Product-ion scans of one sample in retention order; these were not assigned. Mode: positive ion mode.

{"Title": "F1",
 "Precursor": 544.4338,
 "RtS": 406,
 "productMz": [115.0498,148.0752,157.0798,159.0959,379.3284,380.3329,381.3354,397.3384,544.4353],
 "I": [7,11,22,15,100,38,5,5,5]}

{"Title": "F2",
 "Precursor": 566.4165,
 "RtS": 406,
 "productMz": [110.0442,138.0420,139.0457,159.0951,168.0435,169.0466,170.0586,310.3036,379.3281,380.3331,421.3382,422.3426,467.3724,566.4159],
 "I": [30,50,5,4,57,4,33,5,12,5,46,15,4,100]}

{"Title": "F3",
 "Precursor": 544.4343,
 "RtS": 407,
 "productMz": [115.0499,148.0747,157.0800,159.0961,379.3288,380.3312,381.3350,397.3399,544.4339],
 "I": [10,8,24,19,100,34,5,5,4]}

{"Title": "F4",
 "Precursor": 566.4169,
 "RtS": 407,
 "productMz": [110.0444,128.0567,138.0422,139.0444,157.0787,168.0433,169.0450,170.0584,282.2645,310.3010,379.3299,421.3395,422.3441,566.4166],
 "I": [40,5,60,7,4,62,6,41,4,5,16,51,16,100]}

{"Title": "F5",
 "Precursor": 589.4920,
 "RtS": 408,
 "productMz": [115.0528,148.0748,157.0815,159.0954,196.0785,310.2975,379.3286,380.3320,397.3421,544.4382,587.4647,587.5444],
 "I": [8,13,11,7,8,5,100,29,5,9,6,13]}

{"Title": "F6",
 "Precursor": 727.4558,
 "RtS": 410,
 "productMz": [120.9402,277.2036,289.2043,290.2079,346.2368,489.3474,589.4810,590.4832,611.4626,626.4868,629.4751,630.4789,631.4845,727.4558],
 "I": [10,31,11,13,10,11,53,17,17,20,100,42,12,65]}

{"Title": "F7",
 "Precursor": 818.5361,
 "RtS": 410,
 "productMz": [86.0664,109.0747,184.0544,185.0594,635.4678,636.4692,637.4780,759.4617,760.4601,761.4648,815.5215,815.5656,816.5692,818.5293],
 "I": [7,6,82,7,100,49,13,65,35,12,8,8,13,34]}

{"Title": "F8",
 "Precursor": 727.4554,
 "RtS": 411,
 "productMz": [277.2039,289.2038,290.2094,409.2285,410.2321,589.4835,590.4883,611.4624,626.4844,627.4617,629.4760,630.4805,631.4847,727.4565],
 "I": [34,21,17,23,12,70,18,22,19,12,100,53,20,70]}

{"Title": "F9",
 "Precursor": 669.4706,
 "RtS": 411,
 "productMz": [317.1978,318.2021,319.2181,335.2104,337.2686,373.2251,375.2466,391.2407,571.4680,572.4734,575.4988,622.0319,667.4560,669.4703],
 "I": [15,5,4,18,5,6,6,6,9,9,5,14,22,100]}

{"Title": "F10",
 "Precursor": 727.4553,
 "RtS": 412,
 "productMz": [277.2036,290.2099,433.2284,489.3509,589.4803,590.4865,611.4653,612.4699,627.4604,628.4654,629.4759,630.4789,631.4843,727.4562],
 "I": [21,7,7,9,33,8,20,8,10,7,100,41,13,53]}

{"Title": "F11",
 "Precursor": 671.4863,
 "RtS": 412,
 "productMz": [313.2610,317.1960,319.2101,335.2102,336.2109,337.2637,373.2256,375.2431,391.2394,571.4719,572.4728,668.4595,669.4716,671.4852],
 "I": [3,4,3,16,5,5,3,3,6,10,6,5,35,100]}

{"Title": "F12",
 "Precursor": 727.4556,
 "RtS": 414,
 "productMz": [277.2059,489.3524,589.4824,590.4863,593.4539,611.4637,612.4731,627.4638,628.4640,629.4744,630.4775,631.4854,725.4424,727.4547],
 "I": [19,7,27,9,7,23,10,20,15,100,48,18,10,49]}

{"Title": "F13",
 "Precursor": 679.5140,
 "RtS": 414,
 "productMz": [195.0837,296.0229,313.2664,367.2369,368.2423,421.2122,423.2674,424.2693,489.3512,505.3477,676.3842,677.3829,677.4597,679.5132],
 "I": [1,2,1,13,3,1,8,3,2,1,2,1,17,100]}

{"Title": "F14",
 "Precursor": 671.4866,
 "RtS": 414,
 "productMz": [313.2646,333.1985,335.2113,336.2161,337.2198,337.2643,391.2392,392.2415,467.3653,507.3984,571.4700,668.4542,669.4714,671.4861],
 "I": [3,2,17,4,2,3,5,3,3,3,6,3,13,100]}

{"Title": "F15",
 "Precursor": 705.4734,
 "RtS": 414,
 "productMz": [109.0748,239.2226,293.2000,313.2615,355.0607,367.2372,467.3696,468.3711,507.4021,508.4062,589.4788,605.4793,606.4843,703.5072],
 "I": [12,18,44,18,16,28,100,29,99,35,14,42,13,100]}

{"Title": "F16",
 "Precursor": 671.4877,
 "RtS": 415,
 "productMz": [313.2639,319.2128,333.1886,335.2099,336.2122,337.2663,389.2212,391.2395,392.2430,507.4112,531.3605,571.4673,669.4708,671.4859],
 "I": [2,2,1,16,4,2,2,5,1,1,1,2,6,100]}

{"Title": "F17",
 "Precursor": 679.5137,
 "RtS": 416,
 "productMz": [123.0941,149.1093,227.1160,231.2013,314.2612,339.2725,359.0230,367.2371,368.2379,369.2496,423.2690,424.2679,677.4974,679.5143],
 "I": [2,2,1,2,2,2,2,19,3,2,7,2,9,100]}

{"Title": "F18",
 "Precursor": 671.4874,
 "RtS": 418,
 "productMz": [184.0505,313.2648,319.2134,333.1995,335.2097,336.2128,337.2639,375.2433,391.2410,531.3695,545.3793,557.3804,669.4733,671.4861],
 "I": [1,1,3,2,11,3,3,1,5,1,1,2,6,100]}

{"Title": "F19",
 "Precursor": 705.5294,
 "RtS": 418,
 "productMz": [293.1995,367.2383,368.2415,423.2668,605.4800,606.4839,703.5134,705.5292],
 "I": [11,24,5,14,8,4,100,84]}

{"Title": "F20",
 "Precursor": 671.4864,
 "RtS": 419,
 "productMz": [313.2663,319.2188,333.1915,335.2085,336.2134,337.2660,375.2412,389.2209,391.2371,392.2359,571.4722,669.4032,669.4700,671.4857],
 "I": [2,2,7,19,4,3,3,2,4,2,2,2,41,100]}

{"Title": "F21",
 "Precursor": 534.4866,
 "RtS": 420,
 "productMz": [233.2113,250.2401,262.2402,263.2437,272.2427,280.2508,281.2570,282.2655],
 "I": [4,13,100,21,5,21,5,4]}

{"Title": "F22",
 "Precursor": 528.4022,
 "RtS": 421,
 "productMz": [88.0109,102.0281,123.0929,135.0942,147.0944,148.0386,149.1115,159.0965,161.1123,163.1283,175.1280,215.1643,297.2465,381.3439],
 "I": [22,62,13,23,23,100,33,16,31,14,19,13,18,25]}

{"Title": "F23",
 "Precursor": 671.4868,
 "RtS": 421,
 "productMz": [333.1925,335.2091,337.2615,389.2242,669.4713,671.4860],
 "I": [12,13,4,8,100,83]}

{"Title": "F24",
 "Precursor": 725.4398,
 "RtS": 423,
 "productMz": [259.2297,272.2447,276.2554,277.2561,293.1995,530.4902,548.5011,609.4505,627.4593,628.4620,629.4697,630.4758,631.4910,725.4390],
 "I": [11,13,65,10,10,24,11,8,100,47,23,8,12,56]}

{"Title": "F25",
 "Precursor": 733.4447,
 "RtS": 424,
 "productMz": [120.9420,276.2554,277.2595,278.2636,532.4962,597.4844,619.4687,620.4724,635.4656,636.4681,637.4743,717.4483,733.4429],
 "I": [4,15,13,4,4,7,18,9,100,46,14,10,26]}

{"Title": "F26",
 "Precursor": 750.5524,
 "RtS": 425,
 "productMz": [496.3213,750.5520],
 "I": [1,100]}

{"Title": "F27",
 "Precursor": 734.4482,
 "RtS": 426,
 "productMz": [273.2495,276.2556,277.2587,278.2635,303.2209,457.2340,532.4991,533.5026,619.4730,635.4641,636.4684,637.4736,713.5665,734.4426],
 "I": [7,25,29,22,6,5,9,9,9,100,36,10,5,13]}

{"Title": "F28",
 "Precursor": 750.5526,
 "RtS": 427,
 "productMz": [750.5524],
 "I": [100]}

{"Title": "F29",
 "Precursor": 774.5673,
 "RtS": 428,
 "productMz": [184.0546,185.0576,259.2289,272.2472,276.2567,277.2581,368.3062,530.4903,531.4940,548.5021,549.5057,710.5602,756.5582,757.5583],
 "I": [100,4,7,7,38,5,7,15,5,16,4,10,10,6]}

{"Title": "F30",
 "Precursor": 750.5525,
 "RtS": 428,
 "productMz": [496.3221,750.5522],
 "I": [1,100]}

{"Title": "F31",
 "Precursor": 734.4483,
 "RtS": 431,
 "productMz": [635.4649,636.4689,637.4738,653.4753,734.4472],
 "I": [100,36,10,5,15]}

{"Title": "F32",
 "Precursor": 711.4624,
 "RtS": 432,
 "productMz": [151.0900,252.2550,264.2556,272.2459,277.2033,278.2064,282.2673,351.2416,506.4914,518.4894,536.5010,613.4825,614.4848,698.5560],
 "I": [7,22,100,6,30,8,13,5,9,29,19,42,18,7]}

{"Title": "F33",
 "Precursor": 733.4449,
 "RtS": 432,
 "productMz": [619.4683,635.4650,636.4681,637.4720,733.4427],
 "I": [5,100,43,12,37]}

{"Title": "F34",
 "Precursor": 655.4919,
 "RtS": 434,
 "productMz": [301.2033,303.2189,319.2153,320.2155,337.2654,338.2669,359.2474,375.2429,376.2462,653.4209,653.4660,655.4916],
 "I": [1,1,6,1,3,1,1,4,1,1,1,100]}

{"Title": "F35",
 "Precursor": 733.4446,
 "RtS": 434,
 "productMz": [276.2562,277.2032,317.1965,619.4651,635.4645,636.4701,637.4730,673.5023,717.4493,733.4424],
 "I": [4,5,5,5,100,42,11,5,4,42]}

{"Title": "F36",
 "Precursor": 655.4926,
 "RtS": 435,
 "productMz": [179.1252,301.2025,303.2216,304.2241,319.2140,320.2197,335.2436,337.2639,338.2675,359.2457,375.2433,376.2473,653.4724,655.4919],
 "I": [1,2,3,1,8,1,1,4,1,1,5,1,1,100]}

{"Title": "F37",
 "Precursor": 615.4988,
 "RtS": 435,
 "productMz": [121.0777,145.0799,149.1107,161.1096,175.1291,189.1449,275.2240,523.4487,524.4547,541.4544,545.4168,597.4858,598.4915,615.4980],
 "I": [6,6,8,6,6,5,5,9,6,8,5,8,5,100]}

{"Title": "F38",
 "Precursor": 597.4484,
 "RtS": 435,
 "productMz": [105.0439,303.2205,317.1979,318.2019,319.2076,595.3809,597.4487],
 "I": [3,4,79,18,5,33,100]}

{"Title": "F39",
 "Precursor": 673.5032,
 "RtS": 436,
 "productMz": [123.0921,135.0933,149.1111,333.1951,335.2110,335.2465,337.2671,339.2828,389.2237,391.2381,573.4870,670.4041,671.4879,673.5002],
 "I": [2,2,2,7,17,4,6,3,4,10,3,2,50,100]}

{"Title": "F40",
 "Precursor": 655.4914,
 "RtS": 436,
 "productMz": [179.1239,288.2200,289.2231,303.2220,304.2245,317.1980,319.2133,337.2632,338.2656,373.2320,375.2419,377.2599,653.4775,655.4911],
 "I": [4,6,2,15,2,7,5,9,3,3,6,2,46,100]}

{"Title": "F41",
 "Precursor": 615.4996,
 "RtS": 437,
 "productMz": [97.0741,105.0423,107.0605,135.0930,161.1139,189.1427,277.2072,335.2466,337.2668,399.3564,523.4545,597.4861,613.4478,615.4965],
 "I": [7,6,7,7,6,7,8,6,7,6,8,11,8,100]}

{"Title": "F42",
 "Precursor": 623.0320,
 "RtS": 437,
 "productMz": [289.9304,329.9483,331.9421,351.9489,393.9638,413.9720,415.9636,455.9824,475.9888,477.9857,540.0044,541.0042,558.0149,623.0329],
 "I": [6,5,8,5,19,14,15,17,22,33,76,11,26,100]}

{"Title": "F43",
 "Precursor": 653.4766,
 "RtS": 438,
 "productMz": [105.0440,109.0758,288.2212,289.2234,303.2175,317.1987,318.2027,319.2159,337.2651,338.2674,373.2276,374.2310,375.2367,653.4757],
 "I": [1,1,1,1,1,14,4,2,3,1,5,2,1,100]}

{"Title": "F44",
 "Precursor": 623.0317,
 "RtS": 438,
 "productMz": [289.9311,331.9429,351.9537,393.9651,395.9586,413.9684,415.9644,455.9833,475.9888,477.9854,540.0045,541.0059,558.0150,623.0302],
 "I": [6,9,7,14,7,9,13,16,17,34,79,10,25,100]}

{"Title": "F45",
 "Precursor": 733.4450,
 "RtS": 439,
 "productMz": [303.2188,457.2249,573.4811,591.4985,597.4782,619.4659,620.4651,635.4642,636.4677,637.4783,638.4767,730.5419,731.5261,733.4409],
 "I": [9,5,6,5,8,11,7,100,50,17,6,6,8,49]}

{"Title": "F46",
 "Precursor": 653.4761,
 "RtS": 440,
 "productMz": [317.1988,318.2029,337.2646,338.2685,373.2291,374.2293,653.4763],
 "I": [25,5,3,1,7,2,100]}

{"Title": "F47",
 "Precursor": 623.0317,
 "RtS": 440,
 "productMz": [287.9343,331.9441,351.9512,353.9457,393.9636,413.9711,415.9666,455.9851,475.9915,477.9857,540.0034,541.0087,558.0177,623.0316],
 "I": [6,8,5,5,14,13,11,17,20,25,85,12,22,100]}

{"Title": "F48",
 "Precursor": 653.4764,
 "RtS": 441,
 "productMz": [317.1979,318.2027,337.2646,373.2289,374.2296,653.4763],
 "I": [18,4,2,5,1,100]}

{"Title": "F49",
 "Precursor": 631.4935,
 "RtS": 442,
 "productMz": [107.0592,147.0947,151.0909,161.1123,231.1971,241.1817,249.2068,277.2033,278.2070,337.2635,338.2682,351.2438,613.4835,614.4879],
 "I": [15,9,55,11,9,9,19,100,20,54,11,24,27,13]}

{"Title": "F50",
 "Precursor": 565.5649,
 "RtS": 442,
 "productMz": [182.0253,281.2848,282.2664,283.2693,299.2949,300.2964,309.3145,310.2999,311.3032,327.3274,565.5660],
 "I": [10,21,100,27,19,5,17,80,18,24,9]}

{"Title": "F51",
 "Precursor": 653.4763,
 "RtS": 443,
 "productMz": [317.1982,318.2022,337.2659,373.2277,374.2305,653.4762],
 "I": [34,9,3,8,2,100]}

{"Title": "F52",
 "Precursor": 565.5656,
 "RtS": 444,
 "productMz": [182.0254,281.2827,282.2672,283.2725,299.2947,300.2983,309.3155,310.2997,311.3027,327.3272,328.3277,565.5715],
 "I": [11,14,100,24,25,7,14,93,19,21,6,9]}

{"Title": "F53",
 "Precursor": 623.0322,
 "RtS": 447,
 "productMz": [331.9433,351.9516,393.9624,413.9711,415.9663,455.9839,457.9850,475.9906,477.9871,478.9819,540.0037,541.0026,558.0168,623.0304],
 "I": [9,9,17,12,11,14,5,17,36,5,87,11,26,100]}

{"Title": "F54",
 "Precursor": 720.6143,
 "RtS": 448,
 "productMz": [120.9423,263.2252,549.3100,605.3727,621.4855,622.4870,623.4933,657.5184,661.4359,685.4307,717.5410,718.4994,718.5964,720.6130],
 "I": [1,1,1,1,2,1,1,1,1,1,1,1,3,100]}

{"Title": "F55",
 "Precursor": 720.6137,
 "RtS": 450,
 "productMz": [86.0685,567.3194,574.4700,575.4840,599.5039,607.3992,621.4881,622.4794,655.4952,657.5057,658.5045,717.5114,718.5980,720.6136],
 "I": [1,1,1,1,1,1,2,1,1,5,1,1,6,100]}

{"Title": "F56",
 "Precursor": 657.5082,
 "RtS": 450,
 "productMz": [313.2624,319.2149,320.2168,375.2430,655.4927,657.5067],
 "I": [4,14,3,6,71,100]}

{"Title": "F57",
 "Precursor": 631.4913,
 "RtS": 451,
 "productMz": [301.2015,313.2629,314.2680,319.2150,320.2120,335.2539,337.2616,375.2430,376.2449,574.4786,575.4870,629.4738,629.5411,631.4896],
 "I": [2,5,1,6,1,1,1,9,2,4,2,11,1,100]}

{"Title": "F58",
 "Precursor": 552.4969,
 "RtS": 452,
 "productMz": [121.0758,149.1147,245.2099,250.2401,262.2378,263.2428,280.2474,313.1709,550.6251],
 "I": [9,8,6,14,100,20,8,8,40]}

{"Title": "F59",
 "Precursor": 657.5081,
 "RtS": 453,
 "productMz": [301.2007,319.2142,320.2160,339.2786,375.2451,376.2465,655.4921,657.5073],
 "I": [2,10,2,2,7,2,35,100]}

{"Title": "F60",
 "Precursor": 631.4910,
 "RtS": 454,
 "productMz": [317.2001,337.2611,373.2249,629.4744,631.4901],
 "I": [7,4,6,100,40]}

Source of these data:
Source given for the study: Several mushrooms species
Acquired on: impact HD
Extract: methanol
Material: mushroom fruiting body tissue
Setting: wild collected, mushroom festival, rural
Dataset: Mount Pisgah Mushrooms 2019 Samples
Accession: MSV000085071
